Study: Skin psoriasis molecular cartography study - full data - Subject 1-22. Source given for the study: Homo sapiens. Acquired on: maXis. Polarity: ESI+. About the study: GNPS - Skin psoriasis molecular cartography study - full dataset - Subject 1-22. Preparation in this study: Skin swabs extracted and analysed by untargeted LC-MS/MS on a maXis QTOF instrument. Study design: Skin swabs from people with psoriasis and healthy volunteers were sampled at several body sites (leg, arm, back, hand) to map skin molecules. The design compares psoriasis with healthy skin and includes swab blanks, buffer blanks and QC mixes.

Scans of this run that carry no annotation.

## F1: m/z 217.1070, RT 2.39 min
strong (>30%): 173.080 217.107
medium (5-30%): 89.057 111.044 155.068 174.087 199.092
weak (<5%): 86.096 93.071 100.072 101.059 110.071 113.063 114.060 114.971 120.082 125.983 126.063 129.055 131.074 135.090 147.068 156.076 159.033 165.030 181.080 183.104 183.181 184.102 189.091 195.080 200.104 201.112 203.193 207.042 211.968

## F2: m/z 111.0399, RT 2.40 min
strong (>30%): 99.013 102.036 108.026 111.040

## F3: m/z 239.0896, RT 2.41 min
strong (>30%): 239.089
medium (5-30%): 163.077
weak (<5%): 95.086 113.058 115.990 132.098 141.091 142.967 143.064 174.068 179.162 181.174 195.058 207.953 221.111 236.812

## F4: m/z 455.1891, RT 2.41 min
strong (>30%): 239.089
medium (5-30%): 139.044 201.121 227.019 231.062 240.091 240.128 241.141 242.140 243.085 251.120 263.132 287.065 331.062 338.200 340.085 346.809 375.061 413.287 423.232 437.205 450.215
weak (<5%): 164.941 171.961 234.122 237.109 238.811 239.149 241.102 257.092 271.122 295.178 325.174 359.134 453.093

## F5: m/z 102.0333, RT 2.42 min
strong (>30%): 89.989 90.523 99.530

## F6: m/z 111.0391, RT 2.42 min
strong (>30%): 74.975 87.005
medium (5-30%): 90.075

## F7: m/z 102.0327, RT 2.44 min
strong (>30%): 79.017 88.022 90.860 90.991

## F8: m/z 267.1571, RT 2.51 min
strong (>30%): 123.044 209.120 213.159 223.100 236.164 242.896 249.111 267.155
medium (5-30%): 111.076 160.125 167.002 172.086 175.132 185.126 200.082 211.106 213.114 229.066 236.268 243.097 249.154 250.112 250.137
weak (<5%): 116.949 213.249

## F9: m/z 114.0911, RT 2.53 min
strong (>30%): 114.093
weak (<5%): 95.391

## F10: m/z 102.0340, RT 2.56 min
strong (>30%): 88.023 90.524 97.025 99.530
medium (5-30%): 89.713

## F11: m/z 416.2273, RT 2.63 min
strong (>30%): 95.085 123.114 130.047 144.079 145.074 147.181 154.083 156.088 159.067 176.075 182.079 183.100 195.075 201.121 202.106 205.093 216.125 217.090 217.134 233.076 239.087 241.022 242.125 265.158 273.066 281.141 320.161 331.130 346.213 362.233 383.159 385.243 412.701 416.233
medium (5-30%): 86.105 292.133

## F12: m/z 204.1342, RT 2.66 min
strong (>30%): 84.092 85.066 97.070 103.057 120.082 141.089 143.110 167.110 169.090 185.153 187.130 187.155 189.107 204.131
medium (5-30%): 158.119

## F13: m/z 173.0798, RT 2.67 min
strong (>30%): 111.043 132.061 173.080
medium (5-30%): 155.072

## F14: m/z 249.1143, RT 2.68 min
strong (>30%): 97.096 156.862 167.102 169.090 174.068 177.079 182.149 187.070 187.092 193.086 204.928 213.040 213.109 214.115 230.118 231.084 231.122 232.121 233.092 233.140 237.048 247.049 247.087 249.111
medium (5-30%): 175.156 198.146

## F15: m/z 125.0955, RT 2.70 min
strong (>30%): 89.964 97.107 107.069 107.086

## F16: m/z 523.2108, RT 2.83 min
strong (>30%): 220.068 238.078 307.112
medium (5-30%): 168.127 169.045 170.050 181.051 200.062 239.084 278.192 289.100 305.133 308.112 507.513 519.478
weak (<5%): 163.075 199.072 219.100 220.113 221.081 230.226 321.165 361.216 457.275 504.317 521.294

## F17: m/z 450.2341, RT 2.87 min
strong (>30%): 173.085 217.107 233.080 234.133
medium (5-30%): 112.086 115.086 132.105 152.059 159.113 181.047 184.074 187.068 191.097 193.125 209.090 217.137 218.116 219.749 227.094 235.136 239.090 251.154 266.091 267.146 281.144 285.168 338.720 362.090 367.123 373.220 393.868 395.206 397.236 413.045 416.210 443.266

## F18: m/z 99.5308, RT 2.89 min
strong (>30%): 99.530
weak (<5%): 79.419

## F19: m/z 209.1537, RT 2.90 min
strong (>30%): 123.077 126.050 137.065 147.087 149.057 150.102 163.110 167.998 173.136 175.090 177.049 179.064 185.984 189.069 191.073 191.144 193.139 209.150
medium (5-30%): 168.073 186.815 194.010

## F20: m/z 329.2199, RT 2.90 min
strong (>30%): 95.083 109.101 111.874 114.092 119.050 140.108 149.059 149.095 159.101 169.129 179.040 181.123 189.118 194.154 194.883 209.127 209.156 212.130 219.080 220.079 228.090 235.072 237.091 237.112 241.133 243.107 250.102 253.125 256.080 293.143 294.176 295.188 296.132 300.079 313.148 327.045

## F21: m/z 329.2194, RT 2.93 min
strong (>30%): 149.059 175.116 287.133 311.128 329.221
medium (5-30%): 91.054 97.031 103.077 109.063 151.040 151.077 151.112 155.042 155.105 156.111 166.079 167.103 183.149 194.068 199.068 206.128 211.037 218.043 233.152 237.094 262.205 272.095 277.182 283.118 285.108 295.107 296.064 304.132 309.120 312.137 313.139

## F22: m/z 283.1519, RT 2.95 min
strong (>30%): 83.092 97.105 116.074 127.070 137.056 141.022 172.102 175.111 181.047 181.083 181.115 182.055 198.088 207.111 221.118 223.014 237.020 247.168 272.042 281.137 283.151
medium (5-30%): 123.040 127.108 189.118 228.967 246.085 246.147 247.131 248.994 266.150 267.120 270.049

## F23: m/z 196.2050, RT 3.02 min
strong (>30%): 196.204
medium (5-30%): 89.061 114.130 123.134 125.061 131.970 135.050 137.061 139.075 149.095 151.080 177.087 177.980 179.083 179.119

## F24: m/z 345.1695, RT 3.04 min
strong (>30%): 133.065 137.059 163.077
medium (5-30%): 86.098 107.051 120.089 122.032 123.039 137.098 138.060 143.081 149.095 158.097 167.107 177.087 181.048 182.050 189.118 201.124 203.107 206.119 217.160 230.003 264.114 275.176 291.196 293.207 302.033 305.242 310.096 311.116 311.188 312.186 322.102 325.088 327.213

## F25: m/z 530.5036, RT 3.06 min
strong (>30%): 166.085 181.051 267.156
medium (5-30%): 84.075 105.063 120.081 129.101 140.049 141.107 167.095 172.104 177.074 180.861 182.054 199.058 224.173 258.196 265.148 268.163 280.135 285.129 311.144 350.171 366.180 390.136 422.438 468.983 481.281 490.694 497.499 500.768 508.288 524.783 525.749 528.250 528.793

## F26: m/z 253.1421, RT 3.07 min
strong (>30%): 253.143
medium (5-30%): 97.097 99.082 109.072 117.039 132.091 134.061 149.088 171.109 172.133 176.112 180.094 209.092 209.118 219.130 234.103 234.170 235.178 251.122
weak (<5%): 244.105

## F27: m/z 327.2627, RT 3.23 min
strong (>30%): 81.033 93.071 98.038 99.092 127.074 137.063 138.070 149.117 155.111 163.074 171.109 175.114 205.116 225.183 237.155 251.131 256.108 266.257 267.266 277.179 283.114 288.120 291.121 295.034 298.150 299.160 306.132 309.173 309.736 311.119 327.267
medium (5-30%): 123.083 183.105 241.083 279.051 325.195

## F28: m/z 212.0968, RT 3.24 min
strong (>30%): 81.069 88.044 105.032 136.083 149.032 149.063 149.083 150.059 191.138 193.081 195.119
medium (5-30%): 87.041 107.049 168.109 177.132 189.134 195.097 199.062
weak (<5%): 193.946

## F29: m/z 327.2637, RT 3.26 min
strong (>30%): 95.088 107.084 127.079 140.145 153.090 183.076 183.154 185.126 196.059 197.067 211.003 211.086 223.127 231.177 255.097 257.175 267.169 279.224 295.120 295.199 308.083 309.204 309.236 325.192 327.262
medium (5-30%): 121.096 125.092 155.097 164.114 181.051 189.123 205.082 263.074 273.188 281.174 311.179

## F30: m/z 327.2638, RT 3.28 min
strong (>30%): 86.094 107.088 119.089 124.085 135.113 143.107 144.103 153.093 155.110 160.161 163.075 163.148 167.108 167.144 173.115 175.138 186.161 193.122 205.122 211.081 212.075 225.088 225.118 276.084 285.273 286.940 287.018 291.192 305.031 309.124 309.173 311.125 311.186 325.171 325.221 327.266
